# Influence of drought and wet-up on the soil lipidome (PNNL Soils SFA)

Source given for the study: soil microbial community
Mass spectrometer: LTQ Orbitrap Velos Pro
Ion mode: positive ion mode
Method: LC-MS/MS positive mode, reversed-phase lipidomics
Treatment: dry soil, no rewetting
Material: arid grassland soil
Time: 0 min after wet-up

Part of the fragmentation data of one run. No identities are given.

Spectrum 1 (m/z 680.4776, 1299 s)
379.334   11
380.409   9
397.350   4
644.761   7
661.760   12
662.653   100

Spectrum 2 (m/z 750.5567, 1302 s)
184.141   6
382.418   5
394.313   19
396.371   15
423.339   5
453.443   17
468.396   15
470.439   15
472.514   7
480.440   8
486.458   18
488.473   11
492.511   5
498.518   38
500.605   8
557.536   5
581.643   7
609.761   13
663.646   59
669.465   5
674.710   7
676.493   5
682.546   7
686.553   4
689.909   6
691.465   5
692.678   32
706.680   5
707.768   7
714.639   9
715.606   8
722.268   8
731.655   31
732.724   100
733.717   34
734.800   5

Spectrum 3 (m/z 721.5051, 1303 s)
116.070   11
132.145   5
184.073   75
193.948   6
304.791   5
372.976   6
380.315   100
411.013   6
439.388   27
509.622   5
536.585   5
551.308   11
552.297   9
566.521   15
607.373   11
631.624   6
681.361   7
683.597   5

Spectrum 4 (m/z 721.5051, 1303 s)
184.001   16
366.328   7
380.333   55
439.506   15
552.646   4
565.670   42
566.595   100
579.914   5
580.694   19
581.473   6
702.716   17
703.689   39
704.536   6

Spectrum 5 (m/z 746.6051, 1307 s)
184.043   100
265.175   7
380.252   6
384.407   28
591.606   76
605.586   5
630.758   6
648.695   69
728.680   17

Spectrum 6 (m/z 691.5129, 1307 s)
150.004   11
150.989   100
164.026   7
523.465   20
549.570   4
550.586   46
672.752   11
673.656   22

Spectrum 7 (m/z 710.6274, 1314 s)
486.502   16
488.471   100
489.445   12
692.710   16

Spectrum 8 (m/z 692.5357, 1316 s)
164.093   21
165.097   6
692.536   100

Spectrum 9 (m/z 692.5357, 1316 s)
164.043   100
165.029   33
674.657   4

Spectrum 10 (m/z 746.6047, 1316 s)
184.019   100
384.375   9
584.711   7
591.598   48
605.596   12
648.707   23
728.713   15

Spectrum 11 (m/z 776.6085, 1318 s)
183.991   100
184.979   13
758.762   13

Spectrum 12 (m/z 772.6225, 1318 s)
184.032   97
617.607   100
754.680   7

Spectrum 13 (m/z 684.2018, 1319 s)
147.065   12
149.045   16
207.032   13
221.084   40
223.063   5
225.043   14
239.094   7
266.999   11
281.050   17
285.009   9
299.061   6
341.017   100
355.069   55
359.028   41
400.984   14
429.088   32
475.002   6
665.590   5

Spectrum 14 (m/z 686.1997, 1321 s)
147.065   24
149.045   33
151.041   6
207.032   19
209.028   6
221.084   58
222.085   17
223.080   18
225.043   23
226.043   6
227.039   7
239.095   11
266.998   13
268.996   8
281.051   20
282.051   8
283.048   13
285.009   12
287.006   6
299.062   7
341.017   94
342.018   52
343.015   100
355.069   47
356.070   28
357.067   56
359.028   40
360.028   22
361.026   41
400.983   9
401.984   7
402.982   17
429.087   19
430.088   16
431.086   42
477.001   8

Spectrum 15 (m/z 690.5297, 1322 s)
163.990   100
431.119   8
432.131   8
433.105   19
434.044   10
435.142   9

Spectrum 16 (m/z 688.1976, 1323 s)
147.065   21
149.044   27
149.062   8
151.041   15
207.032   15
209.028   8
221.084   34
222.084   16
223.080   33
225.043   16
226.042   8
227.039   10
239.094   8
266.999   9
268.996   12
281.051   11
283.047   17
287.006   9
341.017   31
342.017   37
343.015   100
344.015   43
345.013   37
355.070   18
356.069   16
357.067   48
358.068   16
359.060   16
360.028   14
361.025   38
362.026   18
363.022   19
402.981   12
431.086   17
432.086   11
433.084   15

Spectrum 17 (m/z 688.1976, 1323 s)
341.024   4
341.990   4
343.024   15
343.987   4
344.994   6
355.033   5
356.046   7
357.068   19
358.108   9
359.084   11
429.098   15
430.088   27
431.096   100
432.090   54
433.080   76
670.837   4

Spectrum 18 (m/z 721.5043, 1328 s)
184.110   6
380.337   20
406.446   4
439.424   6
566.636   4
579.562   34
580.618   100
581.570   6
619.549   4
653.483   6
663.616   6
665.593   5
684.537   5
685.683   11
702.711   62
703.695   80
704.747   4

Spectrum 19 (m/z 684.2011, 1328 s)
147.065   13
149.045   17
207.032   13
221.084   40
223.063   5
225.043   15
239.094   7
266.999   12
281.050   17
285.009   9
299.061   6
341.017   100
355.069   54
359.028   41
400.984   14
429.088   34
475.003   5

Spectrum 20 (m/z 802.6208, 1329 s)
184.024   100
184.977   26
186.109   8
784.848   20

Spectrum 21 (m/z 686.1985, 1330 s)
147.065   25
149.045   29
207.032   18
209.028   7
221.084   60
222.085   17
223.080   18
225.043   20
226.042   7
227.039   8
239.095   11
266.999   15
268.996   7
281.050   16
282.050   9
283.048   15
285.009   13
287.005   7
299.061   8
301.060   6
341.017   95
342.017   52
343.015   100
355.069   49
356.070   26
357.067   55
359.028   38
360.028   22
361.025   42
400.985   9
401.984   6
402.982   20
429.088   17
430.090   14
431.086   47
477.002   7

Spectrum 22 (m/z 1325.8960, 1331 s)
336.179   13
511.443   10
539.856   8
553.251   7
635.697   8
720.753   11
738.380   9
739.590   12
750.212   16
766.333   17
839.701   9
856.812   11
898.010   9
905.981   8
918.857   11
929.642   13
932.269   11
979.955   14
1019.864   8
1031.777   21
1033.716   6
1041.087   6
1046.169   8
1118.832   11
1123.115   6
1169.307   11
1192.132   7
1239.921   6
1266.880   11
1272.772   14
1290.498   22
1293.969   10
1307.210   37
1308.147   100
1309.124   8
1309.959   13

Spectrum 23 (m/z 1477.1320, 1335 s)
955.998   8
973.999   8
991.909   12
1005.984   13
1023.986   37
1038.070   19
1055.947   69
1069.984   24
1087.942   100
1088.762   5
1101.989   12
1120.102   24
1154.131   9
1186.080   9
1204.085   5
1212.080   5
1230.009   8
1301.137   68
1302.137   57
1442.090   7
1459.021   6

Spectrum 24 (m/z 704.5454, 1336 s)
164.058   100
563.625   29
686.791   7

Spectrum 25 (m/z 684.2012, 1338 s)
147.065   13
149.045   16
207.032   13
221.084   38
223.063   6
225.043   15
239.094   7
266.999   11
281.050   17
285.009   9
299.061   7
341.017   100
355.069   53
359.028   41
400.984   13
429.088   32
475.003   5

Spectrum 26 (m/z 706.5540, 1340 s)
164.077   100
165.057   28
688.806   4

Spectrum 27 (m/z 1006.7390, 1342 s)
551.438   5
579.627   5
643.757   5
674.949   5
682.675   9
727.212   11
728.252   13
729.372   12
780.694   6
844.982   5
850.859   4
907.083   5
938.951   5
945.915   5
948.938   6
960.793   5
963.928   4
971.031   9
979.390   8
988.845   100
990.073   9
997.888   6

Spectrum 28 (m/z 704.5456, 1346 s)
163.994   100
165.028   6
563.551   34
686.765   7

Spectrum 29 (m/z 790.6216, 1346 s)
184.000   100
184.984   17
186.013   5
772.751   37

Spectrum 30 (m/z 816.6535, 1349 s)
184.017   56
184.992   11
186.012   5
654.605   100
798.648   36
799.629   5

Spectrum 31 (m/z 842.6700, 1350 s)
108.136   6
168.034   5
184.073   33
196.020   7
211.018   6
215.252   5
241.109   6
242.944   6
262.958   5
280.260   8
334.242   12
346.894   6
445.955   6
460.729   6
476.177   6
552.760   6
602.485   11
623.719   6
633.670   6
659.451   7
662.607   15
686.294   5
707.996   6
715.581   6
798.678   52
824.673   6
824.755   6
842.670   100

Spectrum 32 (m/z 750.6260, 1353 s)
184.007   100
185.010   30
186.006   11
380.383   13
381.317   4
731.948   6
732.685   32

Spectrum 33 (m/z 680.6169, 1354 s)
95.085   6
97.101   4
109.101   4
119.085   4
121.064   6
121.101   4
123.117   4
141.127   5
243.210   6
245.226   4
260.237   16
261.221   17
262.253   21
263.237   6
278.247   29
280.263   26
296.258   15
298.273   14
314.270   4
384.383   8
468.404   4
539.487   8
626.589   6
644.596   22
662.606   85
680.610   100

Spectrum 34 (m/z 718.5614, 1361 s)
164.081   49
577.630   100
699.727   4
700.711   9

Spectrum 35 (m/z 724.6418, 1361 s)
380.377   5
486.546   8
488.486   100
489.458   12
706.728   5

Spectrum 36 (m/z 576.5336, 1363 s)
263.178   4
270.262   9
295.221   13
306.261   42
307.231   12
313.253   5
319.266   9
320.247   4
324.275   100
338.290   16
557.632   9
558.576   43
559.508   8

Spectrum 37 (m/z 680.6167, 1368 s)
95.049   4
95.085   5
97.101   3
109.101   3
121.101   3
135.117   3
155.143   5
243.210   4
260.237   12
261.221   16
266.247   5
277.216   3
278.247   38
279.231   7
294.242   3
296.258   26
312.253   3
314.268   10
384.383   9
468.403   4
525.470   5
626.587   6
644.596   11
661.593   4
662.606   64
680.613   100

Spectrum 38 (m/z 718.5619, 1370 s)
164.020   24
577.582   100
699.735   11
700.652   22

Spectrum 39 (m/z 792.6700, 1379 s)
482.481   26
500.479   55
510.482   24
528.512   100
774.814   4

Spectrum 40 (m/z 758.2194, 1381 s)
147.065   29
149.045   37
207.032   13
221.084   43
225.043   16
239.094   8
266.999   9
281.051   100
285.009   7
299.061   38
326.965   16
341.017   71
344.976   9
355.069   33
359.028   27
400.984   4
415.036   41
429.088   10
475.003   5
